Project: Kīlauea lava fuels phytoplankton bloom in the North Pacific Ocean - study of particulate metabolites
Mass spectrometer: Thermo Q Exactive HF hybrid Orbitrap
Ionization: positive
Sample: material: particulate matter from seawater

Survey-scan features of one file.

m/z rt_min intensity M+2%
109.5220 11.30 4.9e5 -
131.5336 11.30 4.8e5 -
156.9906 11.30 2.1e5 -
141.9835 11.30 6.6e4 -
212.9859 11.30 5.7e4 -
111.5222 11.30 5.0e4 -
195.0200 11.30 4.9e4 -
95.0496 11.31 1.1e5 -
452.3946 11.32 6.8e4 -
209.0766 11.33 8.3e4 -
95.0496 11.34 1.1e5 -
124.0413 11.35 7.8e4 -
102.0275 11.35 6.6e4 -
122.5383 11.35 4.8e4 -
611.1484 11.35 6.5e4 -
102.0414 11.35 5.7e4 -
408.3683 11.37 1.3e5 -
110.5189 11.37 1.2e5 -
413.3237 11.37 5.0e4 -
98.5125 11.38 3.7e5 -
391.3418 11.38 7.0e4 -
94.5460 11.38 1.7e5 -
369.2976 11.39 6.2e4 -
364.3422 11.39 7.2e4 -
213.9829 11.40 8.3e5 -
209.0767 11.40 7.1e4 -
202.0035 11.40 6.1e4 -
199.9880 11.41 4.6e5 -
102.0917 11.42 8.4e4 -
319.9367 11.44 4.7e4 -
199.9880 11.44 4.5e5 -
102.0917 11.44 8.9e4 -
222.6101 11.45 5.8e4 -
369.1250 11.47 4.7e4 -
156.9906 11.50 1.4e5 -
415.2367 11.50 7.5e4 -
246.6591 11.51 2.0e5 -
331.2843 11.51 1.6e5 -
226.1458 11.51 1.2e5 -
313.2736 11.51 8.9e4 -
94.5470 11.52 1.3e5 -
131.0350 11.52 4.8e4 -
188.5633 11.53 1.0e5 -
95.0496 11.53 9.3e4 -
199.9880 11.54 4.4e5 -
102.0917 11.54 8.3e4 -
102.0275 11.55 6.8e4 -
122.5384 11.55 4.4e4 -
111.0206 11.56 4.3e5 -
94.5461 11.56 1.5e5 -
197.0202 11.57 5.9e4 -
94.5462 11.59 1.4e5 -
188.5634 11.59 1.3e5 -
156.9906 11.59 1.1e5 -
95.0496 11.59 9.0e4 -
102.0917 11.60 8.6e4 -
102.0419 11.61 5.8e4 -
156.9906 11.62 1.2e5 -
188.5634 11.63 1.2e5 -
95.0496 11.63 7.9e4 -
111.5380 11.64 4.9e4 -
111.0205 11.64 4.1e5 -
111.5222 11.64 4.6e4 -
103.9559 11.65 2.4e5 -
324.3262 11.65 5.8e4 -
199.9880 11.67 4.5e5 -
102.0411 11.67 6.7e4 -
122.5565 11.67 5.0e4 -
144.9941 11.67 4.9e4 -
102.0917 11.69 8.7e4 -
95.0496 11.69 8.6e4 -
256.2635 11.71 2.8e5 -
188.5634 11.71 1.3e5 -
94.5462 11.72 1.3e5 -
156.9906 11.72 1.2e5 -
222.6107 11.74 5.5e4 -
143.5621 11.74 5.2e4 -
102.0917 11.75 9.5e4 -
199.9880 11.76 4.2e5 -
214.9862 11.76 6.0e4 -
209.0365 11.76 4.4e4 -
477.2824 11.77 8.1e4 -
156.9906 11.77 1.2e5 -
251.0468 11.78 6.7e4 -
441.2421 11.78 1.9e5 10
144.9940 11.78 4.8e4 -
131.0350 11.79 4.5e4 -
476.2794 11.80 3.7e5 -
95.0496 11.80 8.2e4 -
481.2347 11.80 6.7e4 -
524.4526 11.80 6.4e4 -
201.0109 11.80 5.4e4 -
504.3106 11.80 5.3e4 -
507.4259 11.80 4.9e4 -
103.0344 11.80 4.5e4 -
459.2527 11.81 4.9e4 -
144.9708 11.82 4.9e4 -
103.9559 11.84 2.2e5 -
124.0413 11.84 7.1e4 -
95.0496 11.85 8.6e4 -
199.9880 11.86 4.1e5 -
102.0917 11.86 8.6e4 -
358.3679 11.87 6.9e4 -
94.5462 11.88 1.6e5 -
103.9559 11.89 2.1e5 -
102.0410 11.90 7.7e4 -
144.9937 11.90 5.7e4 -
122.5385 11.90 4.5e4 -
111.5380 11.90 4.5e4 -
102.0275 11.91 6.5e4 -
409.3136 11.91 5.6e4 -
122.5563 11.91 5.2e4 -
144.9707 11.91 4.8e4 -
420.3320 11.91 7.5e5 3
171.1379 11.91 3.3e5 -
403.3055 11.92 1.9e5 -
448.3635 11.92 4.8e4 -
103.9559 11.93 2.1e5 -
340.3210 11.93 9.2e4 -
188.5634 11.94 1.2e5 -
282.2792 11.95 2.5e5 -
102.0917 11.96 1.0e5 -
103.9559 11.96 2.0e5 -
95.0496 11.97 8.5e4 -
199.9880 11.98 4.0e5 -
209.0767 11.98 7.6e4 -
222.6110 11.98 5.2e4 -
94.5459 12.00 1.6e5 -
582.4941 12.00 4.5e4 -
95.0496 12.01 8.3e4 -
103.9559 12.02 2.1e5 -
122.5384 12.03 4.9e4 -
111.0205 12.05 3.9e5 -
103.9559 12.06 2.2e5 -
156.9906 12.06 1.1e5 -
222.6120 12.06 5.2e4 -
215.9800 12.09 2.7e5 -
443.2681 12.12 8.1e4 -
359.3155 12.13 2.5e5 -
260.6748 12.13 2.2e5 -
240.1614 12.13 1.4e5 -
376.3422 12.13 4.5e4 -
341.3050 12.13 1.1e5 -
102.0275 12.14 5.5e4 -
95.0496 12.15 7.8e4 -
156.9906 12.16 1.1e5 -
156.9905 12.17 1.3e5 -
95.0495 12.18 7.3e4 -
199.9879 12.20 3.5e5 -
103.9559 12.22 2.4e5 -
102.0410 12.22 7.4e4 -
111.5221 12.22 4.4e4 -
428.3372 12.23 6.0e4 -
144.9939 12.23 5.7e4 -
122.5567 12.23 5.0e4 -
131.0349 12.23 4.4e4 -
94.5470 12.24 1.1e5 -
124.0412 12.27 5.7e4 -
102.0422 12.28 5.3e4 -
111.0205 12.28 5.2e5 -
156.9906 12.28 1.5e5 -
94.5462 12.28 1.3e5 -
271.2744 12.29 7.0e5 -
188.5634 12.29 1.1e5 -
209.0767 12.30 7.1e4 -
342.8123 12.31 5.9e4 -
188.5634 12.32 1.2e5 -
95.0496 12.32 9.0e4 -
222.6128 12.32 5.2e4 -
199.9880 12.33 3.8e5 -
102.0419 12.35 5.6e4 -
144.9952 12.35 4.5e4 -
102.0274 12.36 5.8e4 -
102.0917 12.36 1.0e5 -
95.0496 12.36 8.4e4 -
222.6131 12.38 5.2e4 -
284.2948 12.39 2.6e5 -
124.0413 12.39 6.3e4 -
131.0350 12.39 4.5e4 -
94.5460 12.42 1.6e5 -
95.0496 12.42 7.8e4 -
111.0206 12.43 4.7e5 -
156.9906 12.44 1.3e5 -
214.9862 12.44 6.4e4 -
124.0413 12.46 6.4e4 -
102.0415 12.46 6.1e4 -
102.0917 12.47 9.9e4 -
118.1228 12.47 6.2e4 -
156.9906 12.47 1.2e5 -
188.5634 12.50 1.1e5 -
124.0413 12.51 6.4e4 -
215.9800 12.53 2.6e5 -
102.0411 12.53 5.7e4 -
131.0350 12.54 4.4e4 -
130.5334 12.55 3.5e5 -
211.9876 12.55 5.8e4 -
95.0496 12.57 6.4e4 -
124.0414 12.58 5.8e4 -
94.5468 12.58 1.4e5 -
222.6135 12.58 4.9e4 -
